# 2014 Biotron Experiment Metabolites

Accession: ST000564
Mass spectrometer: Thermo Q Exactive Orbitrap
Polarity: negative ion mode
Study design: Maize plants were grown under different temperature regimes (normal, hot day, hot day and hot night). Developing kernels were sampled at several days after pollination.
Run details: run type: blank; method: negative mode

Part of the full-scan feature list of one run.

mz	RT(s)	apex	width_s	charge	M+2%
409.019	662	4.0e4	5	-	-
75.008	663	6.6e4	11	-	-
98.955	663	5.0e4	100	-	-
332.921	663	1.7e4	4	-	-
126.020	663	1.7e4	5	-	-
113.012	664	2.0e4	6	-	-
113.018	664	4.1e4	3	-	-
398.224	664	2.5e4	5	-	-
113.110	664	2.1e4	7	-	-
91.027	665	3.1e4	4	-	-
193.907	665	2.0e4	5	-	-
138.031	665	1.9e4	1	-	-
91.022	665	1.6e4	15	-	-
168.989	665	1.6e4	3	-	-
112.954	665	3.9e4	2	-	-
90.980	665	3.3e4	3	-	-
207.103	666	3.4e4	5	-	-
345.228	666	2.8e4	11	-	-
89.024	666	1.2e5	5	-	-
177.040	666	1.6e4	6	-	-
313.238	666	2.7e4	4	-	-
140.986	667	8.1e4	3	-	-
251.126	667	6.7e4	4	-	-
141.019	668	1.8e4	8	-	-
262.911	668	1.5e4	13	-	-
264.072	668	1.7e4	10	-	-
394.226	668	4.0e4	5	1	-
393.195	668	1.7e4	10	-	-
192.932	669	1.7e4	2	-	-
112.954	670	4.1e4	4	-	-
312.935	670	1.6e4	2	-	-
283.041	670	3.4e4	5	-	-
371.900	670	1.8e4	6	-	-
384.884	670	1.6e4	5	-	-
113.004	670	1.6e4	3	-	-
398.224	670	2.7e4	5	-	-
119.025	671	1.8e4	12	-	-
89.024	671	1.3e5	2	-	-
465.207	671	4.9e4	5	1	-
397.220	671	1.1e5	6	-	-
